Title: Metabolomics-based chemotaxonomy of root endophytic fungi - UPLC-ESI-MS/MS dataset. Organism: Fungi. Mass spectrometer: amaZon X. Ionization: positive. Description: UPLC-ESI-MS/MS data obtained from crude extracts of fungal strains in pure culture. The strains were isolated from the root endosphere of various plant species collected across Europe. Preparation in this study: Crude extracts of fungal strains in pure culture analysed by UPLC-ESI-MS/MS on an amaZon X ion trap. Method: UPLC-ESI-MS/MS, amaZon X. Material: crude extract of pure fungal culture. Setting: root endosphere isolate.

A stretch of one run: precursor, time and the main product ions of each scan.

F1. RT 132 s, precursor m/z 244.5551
(242.950, 4);
(229.144, 5);
(226.897, 5);
(225.853, 7);
(225.057, 13);
(217.138, 7);
(216.745, 4);
(207.046, 3);
(196.932, 3);
(184.989, 5);
(184.002, 14);
(183.044, 100);
(165.042, 9);
(155.109, 3);
(142.848, 3);
(131.991, 3);
(121.048, 3);
(119.991, 11)

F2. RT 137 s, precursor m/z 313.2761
(311.217, 33);
(308.964, 39);
(303.242, 30);
(299.888, 52);
(293.959, 29);
(293.219, 100);
(290.915, 55);
(277.308, 30);
(275.978, 42);
(270.897, 43);
(265.897, 37);
(257.241, 63);
(251.913, 29);
(238.955, 34);
(237.154, 36);
(194.959, 31);
(146.947, 40);
(109.115, 72)

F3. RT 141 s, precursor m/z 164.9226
(162.866, 19);
(144.918, 72);
(122.961, 41);
(121.041, 100);
(117.072, 29);
(107.147, 26)

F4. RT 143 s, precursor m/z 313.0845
(310.948, 71);
(299.928, 100);
(297.883, 38);
(296.086, 31);
(294.741, 30);
(294.082, 36);
(292.920, 50);
(289.977, 37);
(283.134, 32);
(279.213, 38);
(277.273, 40);
(275.000, 26);
(257.160, 34);
(235.803, 24);
(137.928, 26);
(135.171, 37);
(129.045, 46);
(123.110, 32)

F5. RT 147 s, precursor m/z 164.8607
(145.960, 73);
(144.997, 62);
(134.994, 48);
(123.039, 100);
(121.138, 13);
(118.895, 7);
(117.019, 47);
(107.021, 30)

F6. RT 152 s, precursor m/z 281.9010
(265.222, 72);
(263.122, 80);
(262.086, 31);
(249.071, 36);
(248.066, 18);
(247.217, 100);
(245.255, 26);
(220.074, 23);
(205.038, 81);
(180.010, 96);
(179.060, 23);
(163.137, 16);
(149.065, 18);
(139.124, 16);
(135.126, 29);
(125.163, 18);
(121.011, 16);
(109.083, 25)

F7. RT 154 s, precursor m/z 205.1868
(185.056, 83);
(180.928, 17);
(177.022, 100);
(175.115, 26);
(172.960, 28);
(161.021, 32);
(160.084, 23);
(149.047, 60);
(147.053, 53);
(144.946, 20);
(133.053, 86);
(129.991, 22);
(129.081, 62);
(125.068, 31);
(105.114, 17)

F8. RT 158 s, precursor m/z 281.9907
(265.316, 21);
(265.088, 46);
(263.195, 32);
(262.949, 18);
(248.964, 23);
(247.214, 100);
(246.132, 12);
(245.113, 18);
(233.990, 13);
(221.948, 12);
(220.069, 24);
(205.081, 35);
(183.050, 17);
(180.040, 61);
(179.069, 15);
(169.119, 11);
(163.107, 32);
(149.120, 24)

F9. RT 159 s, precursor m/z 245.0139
(242.772, 6);
(235.049, 6);
(226.052, 6);
(225.024, 14);
(217.056, 13);
(216.053, 3);
(215.026, 4);
(214.064, 4);
(203.868, 3);
(199.106, 4);
(189.025, 3);
(184.048, 10);
(183.057, 100);
(165.015, 10);
(147.105, 3);
(120.078, 32);
(115.084, 4);
(102.119, 3)

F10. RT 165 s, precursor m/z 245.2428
(228.881, 7);
(226.892, 7);
(225.991, 15);
(225.027, 13);
(217.042, 17);
(215.044, 20);
(206.966, 4);
(200.115, 12);
(197.053, 6);
(184.088, 14);
(183.065, 100);
(172.003, 4);
(165.048, 19);
(163.048, 4);
(161.134, 4);
(154.067, 5);
(121.133, 7);
(120.069, 24)

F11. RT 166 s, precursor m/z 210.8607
(193.175, 100);
(192.842, 23);
(191.866, 18);
(191.205, 14);
(190.930, 28);
(183.078, 8);
(174.969, 7);
(167.146, 4);
(150.999, 9);
(146.991, 8);
(137.084, 6);
(129.053, 9);
(117.080, 8);
(105.028, 12)

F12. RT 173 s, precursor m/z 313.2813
(310.991, 25);
(308.115, 22);
(299.984, 68);
(297.900, 38);
(295.093, 26);
(293.197, 34);
(291.216, 22);
(290.921, 43);
(289.857, 23);
(279.029, 23);
(257.187, 100);
(253.888, 21);
(250.084, 21);
(177.067, 25);
(135.107, 21);
(123.110, 39);
(111.096, 22);
(109.028, 45)

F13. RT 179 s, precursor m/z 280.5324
(262.037, 15);
(248.048, 24);
(220.040, 20);
(208.046, 100);
(206.077, 10);
(205.065, 63);
(202.050, 42);
(192.040, 10);
(188.060, 12);
(187.061, 74);
(186.082, 13);
(179.029, 26);
(178.048, 17);
(177.070, 39);
(176.075, 15);
(163.047, 19);
(161.053, 23);
(159.094, 17)

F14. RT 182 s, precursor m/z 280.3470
(262.060, 14);
(249.090, 13);
(248.014, 27);
(220.030, 27);
(209.005, 11);
(208.055, 100);
(205.034, 53);
(202.070, 57);
(188.059, 15);
(187.079, 69);
(179.062, 29);
(178.062, 21);
(177.067, 43);
(176.064, 19);
(163.073, 20);
(161.058, 28);
(159.085, 28);
(135.108, 16)

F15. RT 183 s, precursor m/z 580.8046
(549.019, 5);
(545.976, 11);
(335.066, 2);
(303.029, 15);
(302.023, 100);
(273.051, 2);
(272.016, 8)

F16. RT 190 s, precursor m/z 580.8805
(561.843, 9);
(545.859, 12);
(543.962, 10);
(543.758, 9);
(542.933, 7);
(536.015, 6);
(534.760, 6);
(528.026, 7);
(517.010, 8);
(516.829, 7);
(477.335, 6);
(335.136, 9);
(303.040, 20);
(302.070, 100);
(301.714, 6);
(299.994, 6);
(272.021, 22);
(268.146, 5)

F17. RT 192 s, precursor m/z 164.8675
(145.140, 59);
(144.882, 25);
(135.067, 100);
(121.157, 40);
(120.925, 9);
(119.144, 18);
(116.928, 25);
(107.085, 19)

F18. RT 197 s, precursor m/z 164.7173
(161.838, 53);
(151.959, 31);
(147.991, 46);
(144.991, 21);
(139.959, 18);
(135.023, 100);
(122.983, 7);
(121.038, 34);
(119.116, 27);
(117.997, 12);
(117.053, 27);
(107.067, 7)

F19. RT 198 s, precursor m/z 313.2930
(309.772, 40);
(299.947, 47);
(296.149, 52);
(295.165, 39);
(294.252, 37);
(292.930, 70);
(292.742, 43);
(290.134, 73);
(289.968, 38);
(276.711, 51);
(275.907, 43);
(265.834, 35);
(257.258, 100);
(240.009, 40);
(238.053, 33);
(237.243, 60);
(163.084, 31);
(123.152, 45)

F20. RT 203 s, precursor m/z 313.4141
(300.016, 63);
(297.002, 55);
(295.169, 74);
(294.150, 64);
(293.887, 100);
(292.837, 49);
(290.965, 88);
(289.882, 53);
(283.094, 48);
(268.868, 73);
(248.053, 71);
(239.187, 62);
(238.116, 58);
(231.053, 47);
(156.997, 57);
(137.011, 74);
(134.084, 71);
(114.147, 47)

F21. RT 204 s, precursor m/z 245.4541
(228.142, 10);
(227.966, 25);
(226.906, 9);
(217.080, 100);
(199.772, 12);
(188.241, 6);
(187.118, 7);
(184.074, 31);
(183.040, 10);
(175.146, 12);
(166.022, 8);
(162.993, 12);
(159.116, 7);
(149.084, 6);
(147.053, 6);
(120.098, 59);
(117.110, 16);
(114.013, 6)

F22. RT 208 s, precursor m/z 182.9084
(176.085, 4);
(165.056, 13);
(163.945, 9);
(163.062, 100);
(141.865, 4);
(139.022, 5);
(135.022, 4);
(125.078, 5);
(123.044, 10);
(121.059, 10);
(119.104, 10);
(117.117, 7)

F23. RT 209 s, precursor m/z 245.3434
(243.147, 30);
(227.821, 12);
(227.056, 11);
(226.131, 20);
(217.079, 94);
(216.045, 16);
(215.014, 17);
(199.033, 13);
(183.991, 25);
(183.044, 65);
(175.072, 18);
(166.050, 12);
(163.089, 31);
(155.980, 34);
(145.110, 26);
(128.995, 15);
(120.086, 100);
(107.077, 11)

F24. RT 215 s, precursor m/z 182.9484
(165.076, 27);
(164.837, 9);
(163.022, 100);
(159.959, 7);
(145.041, 9);
(141.928, 7);
(138.976, 5);
(137.082, 20);
(135.082, 5);
(125.115, 13);
(123.058, 22);
(121.046, 8);
(119.022, 7);
(117.069, 5)

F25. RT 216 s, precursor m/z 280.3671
(249.067, 16);
(248.040, 20);
(220.088, 13);
(208.069, 31);
(205.047, 51);
(203.043, 13);
(202.030, 51);
(192.011, 14);
(191.035, 16);
(188.051, 18);
(187.041, 46);
(179.034, 100);
(178.041, 27);
(177.050, 54);
(163.068, 16);
(161.050, 21);
(159.049, 33);
(151.107, 14)

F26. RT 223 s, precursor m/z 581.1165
(564.113, 28);
(563.203, 38);
(562.797, 39);
(562.011, 29);
(561.592, 31);
(549.783, 40);
(545.752, 100);
(544.922, 47);
(542.714, 28);
(534.856, 52);
(521.714, 29);
(519.243, 26);
(518.984, 43);
(518.162, 40);
(517.090, 43);
(502.966, 31);
(466.994, 28);
(301.976, 81)

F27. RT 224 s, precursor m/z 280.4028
(263.130, 22);
(261.982, 29);
(261.091, 29);
(249.025, 32);
(248.020, 28);
(220.048, 33);
(208.043, 49);
(205.050, 88);
(202.001, 60);
(187.014, 91);
(180.054, 38);
(179.048, 100);
(178.003, 24);
(176.992, 56);
(176.045, 25);
(163.067, 24);
(159.065, 52);
(151.039, 22)

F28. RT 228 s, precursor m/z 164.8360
(161.836, 50);
(150.928, 14);
(145.865, 14);
(144.959, 26);
(135.067, 61);
(121.032, 36);
(119.074, 7);
(117.032, 30);
(116.839, 21);
(107.027, 100);
(105.146, 15)

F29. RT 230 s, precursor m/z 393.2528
(376.258, 20);
(375.072, 48);
(373.753, 11);
(333.216, 12);
(332.998, 11);
(322.184, 14);
(301.061, 23);
(300.051, 100);
(279.111, 14);
(278.798, 16);
(269.138, 18);
(268.141, 43);
(251.092, 15);
(215.988, 28);
(211.093, 19);
(167.008, 17);
(148.986, 47);
(134.075, 11)

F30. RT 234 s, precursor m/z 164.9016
(162.994, 5);
(162.872, 19);
(147.928, 25);
(146.991, 20);
(145.022, 54);
(135.008, 100);
(122.959, 56);
(121.112, 69);
(117.091, 31);
(116.865, 27);
(105.051, 50);
(100.865, 49)

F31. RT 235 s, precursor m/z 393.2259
(376.250, 58);
(375.334, 28);
(375.016, 28);
(373.239, 25);
(347.875, 23);
(323.167, 24);
(322.136, 23);
(309.162, 23);
(300.083, 37);
(279.118, 47);
(269.136, 38);
(268.331, 20);
(268.081, 100);
(267.111, 22);
(260.937, 21);
(215.008, 21);
(166.997, 36);
(148.975, 100)

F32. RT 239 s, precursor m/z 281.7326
(265.082, 57);
(263.980, 27);
(263.100, 72);
(261.996, 30);
(249.110, 26);
(248.933, 26);
(247.999, 39);
(247.189, 100);
(219.949, 23);
(208.018, 58);
(205.078, 94);
(187.021, 69);
(179.995, 38);
(179.058, 62);
(177.019, 51);
(163.062, 38);
(161.031, 52);
(135.097, 32)

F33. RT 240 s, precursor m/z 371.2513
(353.955, 23);
(351.728, 16);
(351.316, 15);
(328.834, 12);
(327.184, 26);
(325.987, 22);
(312.070, 18);
(311.100, 19);
(309.886, 14);
(307.048, 43);
(283.029, 16);
(240.944, 15);
(236.036, 19);
(221.262, 17);
(177.040, 59);
(133.075, 100);
(129.037, 22);
(111.108, 16)

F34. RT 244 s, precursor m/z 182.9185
(178.896, 3);
(165.199, 7);
(165.043, 22);
(164.115, 4);
(163.075, 100);
(140.042, 13);
(139.053, 5);
(135.047, 4);
(123.990, 6);
(123.076, 26);
(121.057, 9);
(111.080, 5)

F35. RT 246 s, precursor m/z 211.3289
(195.896, 8);
(193.060, 100);
(189.835, 8);
(183.056, 23);
(181.083, 46);
(175.053, 16);
(172.991, 11);
(167.990, 8);
(161.116, 6);
(157.084, 6);
(153.053, 13);
(152.005, 6);
(140.990, 9);
(138.022, 15);
(129.084, 19);
(127.022, 12);
(123.022, 16);
(110.990, 9)

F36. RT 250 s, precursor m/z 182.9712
(166.147, 6);
(165.018, 29);
(163.966, 9);
(163.056, 100);
(159.928, 3);
(152.998, 4);
(145.022, 5);
(142.896, 3);
(138.993, 9);
(137.022, 4);
(135.054, 5);
(125.058, 11);
(123.100, 21);
(122.909, 8);
(120.993, 4);
(113.020, 4);
(109.022, 5);
(104.959, 3)

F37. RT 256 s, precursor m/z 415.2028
(398.172, 28);
(397.931, 42);
(396.787, 28);
(396.093, 36);
(385.033, 30);
(379.454, 40);
(371.166, 81);
(370.397, 36);
(369.036, 29);
(354.920, 31);
(325.043, 38);
(301.129, 35);
(283.021, 27);
(255.012, 64);
(239.096, 30);
(235.934, 29);
(177.017, 100);
(133.049, 87)

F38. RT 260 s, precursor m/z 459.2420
(442.173, 10);
(441.167, 30);
(439.259, 11);
(416.173, 19);
(415.197, 55);
(411.855, 12);
(372.115, 11);
(371.189, 40);
(370.004, 11);
(327.160, 13);
(309.975, 11);
(309.085, 14);
(283.047, 17);
(265.089, 19);
(239.073, 21);
(221.069, 34);
(177.098, 100);
(133.076, 92)

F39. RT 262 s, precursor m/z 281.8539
(265.149, 23);
(263.969, 5);
(263.136, 9);
(249.035, 8);
(248.072, 4);
(247.190, 21);
(245.152, 6);
(209.079, 9);
(208.036, 100);
(205.037, 12);
(202.037, 5);
(187.054, 4);
(180.061, 16);
(179.115, 6);
(178.089, 6);
(177.109, 8);
(176.041, 11);
(161.085, 11)

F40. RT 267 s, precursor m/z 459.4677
(450.522, 41);
(443.191, 79);
(442.132, 42);
(440.934, 100);
(440.138, 73);
(439.044, 41);
(435.900, 87);
(419.402, 47);
(416.171, 39);
(415.142, 68);
(400.388, 45);
(399.131, 56);
(371.032, 39);
(369.875, 44);
(338.148, 52);
(218.897, 44);
(177.136, 60);
(133.032, 93)

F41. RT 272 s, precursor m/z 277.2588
(260.012, 10);
(259.059, 63);
(258.031, 3);
(250.030, 16);
(249.022, 100);
(246.056, 5);
(245.021, 43);
(243.000, 2);
(233.938, 2);
(231.286, 3);
(231.038, 3);
(227.011, 10);
(217.030, 26);
(203.045, 11);
(192.041, 4);
(191.016, 35);
(184.997, 7)

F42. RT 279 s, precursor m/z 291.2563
(274.014, 3);
(273.041, 27);
(260.032, 12);
(258.995, 100)

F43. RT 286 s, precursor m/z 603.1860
(586.993, 16);
(585.748, 11);
(583.961, 17);
(566.918, 22);
(565.981, 15);
(565.734, 17);
(563.806, 12);
(556.674, 16);
(555.935, 11);
(546.921, 12);
(542.789, 18);
(538.857, 17);
(525.022, 14);
(510.952, 11);
(479.044, 11);
(451.784, 12);
(313.949, 20);
(313.003, 100)

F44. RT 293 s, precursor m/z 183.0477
(172.147, 7);
(165.082, 66);
(164.035, 10);
(163.063, 100);
(159.970, 14);
(152.959, 10);
(147.102, 6);
(141.987, 13);
(140.897, 4);
(139.089, 25);
(138.022, 5);
(137.116, 7);
(134.878, 8);
(133.115, 7);
(125.053, 5);
(122.983, 27);
(121.037, 25);
(111.093, 20)

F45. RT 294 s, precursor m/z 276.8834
(259.032, 62);
(258.066, 17);
(257.027, 47);
(249.042, 100);
(247.056, 36);
(245.019, 43);
(243.997, 17);
(242.990, 98);
(240.075, 20);
(231.010, 10);
(230.113, 12);
(229.822, 8);
(229.056, 10);
(227.067, 18);
(217.084, 19);
(202.949, 18);
(191.024, 31);
(186.023, 8)

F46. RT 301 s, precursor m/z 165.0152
(145.835, 100);
(140.062, 12);
(139.899, 94);
(134.992, 46);
(133.082, 21);
(122.083, 31);
(120.147, 82);
(119.052, 30);
(117.154, 51);
(106.960, 56)

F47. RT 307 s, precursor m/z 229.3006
(226.911, 9);
(219.085, 12);
(210.888, 21);
(210.064, 17);
(209.098, 100);
(186.877, 10);
(185.081, 11);
(184.936, 15);
(183.022, 9);
(181.096, 27);
(167.144, 12);
(165.116, 8);
(160.958, 9);
(159.147, 6);
(153.022, 6);
(149.115, 4);
(147.178, 10);
(114.053, 7)

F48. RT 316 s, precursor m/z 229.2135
(227.116, 8);
(212.022, 12);
(210.974, 24);
(210.241, 22);
(209.880, 15);
(209.111, 100);
(205.866, 16);
(192.084, 11);
(186.809, 37);
(184.844, 5);
(183.144, 7);
(180.997, 11);
(175.115, 13);
(169.211, 10);
(167.017, 22);
(163.084, 23);
(151.121, 11);
(116.035, 6)

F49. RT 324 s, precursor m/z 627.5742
(609.244, 12);
(608.579, 6);
(607.939, 8);
(607.629, 5);
(592.789, 8);
(589.774, 9);
(587.962, 9);
(582.572, 6);
(568.843, 6);
(553.827, 7);
(530.492, 4);
(431.360, 5);
(384.300, 6);
(384.108, 7);
(383.182, 100);
(230.120, 8);
(229.193, 6);
(229.015, 19)

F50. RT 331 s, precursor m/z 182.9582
(164.948, 7);
(164.005, 3);
(163.051, 100);
(159.897, 9);
(145.084, 4);
(135.039, 11);
(132.990, 6);
(125.013, 12);
(123.052, 22);
(110.931, 9);
(109.115, 3)

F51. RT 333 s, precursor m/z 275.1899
(258.166, 7);
(257.042, 28);
(256.245, 14);
(255.090, 27);
(251.834, 9);
(250.803, 7);
(247.053, 7);
(245.046, 10);
(243.012, 100);
(242.055, 13);
(237.199, 7);
(236.986, 12);
(229.849, 7);
(218.202, 8);
(213.959, 7);
(201.072, 13);
(187.116, 7);
(144.062, 11)

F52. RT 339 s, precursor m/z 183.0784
(165.065, 33);
(164.053, 10);
(163.031, 100);
(146.964, 6);
(145.027, 3);
(139.082, 14);
(137.115, 3);
(135.081, 8);
(123.051, 26);
(121.037, 3);
(120.053, 12);
(119.036, 14)

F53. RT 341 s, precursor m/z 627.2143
(609.115, 38);
(607.984, 56);
(607.578, 40);
(596.040, 38);
(591.870, 46);
(590.986, 46);
(590.708, 82);
(589.941, 100);
(589.137, 34);
(587.880, 34);
(564.895, 81);
(563.875, 88);
(530.087, 41);
(463.099, 52);
(384.206, 39);
(383.177, 97);
(360.089, 84);
(270.002, 41)

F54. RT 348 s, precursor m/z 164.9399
(148.049, 11);
(147.085, 30);
(146.115, 56);
(145.016, 72);
(126.958, 24);
(123.053, 100);
(121.022, 46);
(117.143, 30);
(106.990, 32)

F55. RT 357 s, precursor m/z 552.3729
(534.996, 18);
(534.181, 18);
(533.064, 11);
(518.031, 29);
(515.102, 11);
(513.899, 11);
(491.141, 12);
(490.016, 23);
(424.083, 14);
(393.207, 10);
(343.189, 12);
(342.179, 65);
(325.180, 19);
(324.137, 66);
(289.097, 11);
(229.980, 11);
(229.088, 100);
(211.128, 12)

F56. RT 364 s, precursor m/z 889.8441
(872.375, 3);
(871.381, 4);
(851.863, 3);
(661.188, 12);
(628.278, 29);
(627.277, 100);
(399.202, 4);
(384.295, 2);
(384.121, 10);
(383.172, 90);
(286.113, 2)

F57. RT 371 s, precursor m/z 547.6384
(486.998, 2);
(462.074, 3);
(460.044, 7);
(422.022, 36);
(421.008, 15);
(420.022, 100);
(362.014, 7);
(360.956, 4);
(359.974, 19);
(332.986, 4);
(294.910, 2);
(292.971, 7);
(234.952, 4);
(233.959, 2);
(232.938, 9)

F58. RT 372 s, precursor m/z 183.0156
(165.096, 25);
(164.086, 3);
(163.028, 100);
(157.834, 2);
(147.002, 4);
(141.915, 6);
(139.147, 10);
(134.931, 6);
(133.053, 4);
(122.983, 19);
(119.096, 8);
(111.082, 2)

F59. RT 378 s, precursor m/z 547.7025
(462.079, 5);
(460.048, 13);
(422.036, 40);
(421.001, 16);
(420.008, 100);
(361.989, 9);
(360.974, 2);
(360.002, 23);
(301.988, 2);
(300.001, 3);
(294.933, 2);
(292.971, 9);
(234.961, 4);
(232.919, 10)

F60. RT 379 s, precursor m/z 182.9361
(172.928, 13);
(165.060, 37);
(164.021, 26);
(163.011, 100);
(147.084, 11);
(142.027, 33);
(139.927, 3);
(135.150, 6);
(134.999, 8);
(125.068, 10);
(123.160, 21);
(122.953, 22);
(120.999, 10);
(119.140, 6);
(117.053, 9);
(113.084, 11)

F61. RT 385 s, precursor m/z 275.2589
(259.992, 3);
(258.069, 10);
(257.242, 5);
(256.971, 25);
(255.954, 3);
(254.951, 9);
(250.762, 3);
(244.150, 4);
(243.920, 14);
(242.964, 100);
(240.084, 3);
(229.955, 7);
(228.996, 5);
(220.084, 4);
(219.209, 3);
(205.034, 6);
(203.991, 4);
(193.934, 6)

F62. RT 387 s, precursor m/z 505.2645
(488.040, 5);
(487.011, 5);
(486.107, 8);
(478.023, 5);
(470.223, 4);
(469.110, 3);
(468.769, 4);
(418.087, 4);
(380.017, 47);
(379.024, 10);
(378.018, 100);
(361.987, 4);
(360.017, 8);
(351.006, 6);
(319.955, 16);
(317.982, 28);
(299.973, 4);
(288.064, 4)

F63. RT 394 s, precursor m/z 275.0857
(258.165, 9);
(257.007, 36);
(255.927, 12);
(255.161, 15);
(247.141, 12);
(245.009, 18);
(243.936, 10);
(242.977, 100);
(231.089, 12);
(229.966, 14);
(227.854, 47);
(213.209, 14);
(204.938, 19);
(202.997, 14);
(184.989, 8);
(171.147, 12);
(168.985, 12);
(118.991, 12)

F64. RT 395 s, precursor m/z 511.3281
(494.278, 37);
(493.977, 23);
(493.153, 100);
(491.908, 24);
(483.091, 13);
(475.921, 26);
(474.999, 12);
(466.060, 15);
(465.114, 23);
(464.373, 16);
(449.961, 28);
(449.139, 13);
(448.121, 14);
(425.068, 19);
(381.128, 25);
(380.069, 61);
(379.682, 14);
(378.439, 15)

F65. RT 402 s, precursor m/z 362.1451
(345.174, 18);
(344.836, 10);
(344.088, 17);
(343.162, 26);
(342.930, 7);
(342.250, 57);
(327.171, 6);
(325.145, 9);
(324.243, 19);
(314.161, 14);
(300.163, 7);
(297.132, 6);
(296.121, 8);
(283.049, 5);
(246.002, 18);
(244.995, 100);
(225.118, 6);
(218.928, 6)

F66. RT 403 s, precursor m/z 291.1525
(273.012, 100);
(272.068, 11);
(261.269, 6);
(255.072, 15);
(245.060, 17);
(231.052, 14);
(227.018, 11);
(221.040, 15);
(213.086, 22);
(204.923, 8);
(196.064, 7);
(194.968, 27);
(194.019, 6);
(193.011, 37);
(169.030, 10);
(167.007, 20);
(151.058, 6);
(123.100, 54)

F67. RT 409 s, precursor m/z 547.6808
(462.103, 4);
(460.049, 8);
(422.010, 35);
(421.021, 16);
(420.002, 100);
(361.988, 10);
(360.989, 4);
(359.991, 27);
(299.975, 3);
(294.955, 2);
(292.925, 7);
(234.880, 3);
(232.932, 9)

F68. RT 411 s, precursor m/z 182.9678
(180.954, 14);
(165.072, 84);
(164.209, 7);
(163.030, 100);
(160.928, 18);
(153.084, 12);
(145.141, 28);
(141.959, 15);
(135.057, 66);
(123.080, 59);
(122.053, 15);
(121.119, 6);
(120.958, 9);
(119.021, 32);
(111.074, 31)

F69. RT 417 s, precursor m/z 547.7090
(460.007, 7);
(422.011, 38);
(421.009, 18);
(420.024, 100);
(362.008, 10);
(360.984, 3);
(359.993, 23);
(299.945, 3);
(294.952, 3);
(292.961, 8);
(234.953, 5);
(232.943, 7)

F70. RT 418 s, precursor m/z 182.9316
(180.990, 9);
(168.052, 5);
(165.030, 29);
(163.893, 9);
(163.016, 100);
(160.967, 5);
(159.897, 12);
(155.020, 4);
(153.086, 8);
(135.062, 24);
(125.042, 15);
(121.022, 13);
(110.988, 28);
(107.000, 4)

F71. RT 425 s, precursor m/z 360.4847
(347.131, 7);
(346.066, 13);
(345.045, 32);
(344.119, 49);
(343.061, 100);
(342.362, 8);
(342.083, 12);
(341.220, 51);
(340.219, 11);
(334.172, 13);
(333.067, 13);
(332.148, 6);
(330.083, 7);
(324.898, 8);
(318.151, 7);
(262.959, 6);
(244.018, 12);
(243.007, 88)

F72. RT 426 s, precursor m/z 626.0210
(608.997, 97);
(608.083, 100);
(607.015, 99);
(595.230, 34);
(593.218, 36);
(590.051, 44);
(588.830, 57);
(565.808, 43);
(563.913, 51);
(562.630, 37);
(541.908, 47);
(539.744, 39);
(513.336, 47);
(493.183, 34);
(488.071, 42);
(462.015, 47);
(444.866, 38);
(326.071, 40)

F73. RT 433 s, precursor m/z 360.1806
(358.039, 14);
(357.336, 12);
(344.776, 15);
(343.967, 15);
(343.026, 46);
(342.168, 41);
(341.317, 100);
(340.217, 20);
(328.150, 13);
(326.997, 14);
(325.149, 14);
(315.124, 17);
(312.234, 31);
(301.039, 22);
(294.159, 14);
(256.134, 13);
(246.982, 16);
(239.019, 14)

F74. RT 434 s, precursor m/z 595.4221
(593.268, 12);
(578.976, 12);
(578.263, 22);
(577.980, 14);
(577.724, 12);
(577.304, 100);
(576.255, 26);
(575.916, 26);
(560.373, 14);
(560.063, 14);
(559.271, 74);
(558.966, 15);
(558.260, 12);
(558.014, 13);
(541.391, 25);
(413.275, 23);
(396.288, 32);
(395.327, 57)
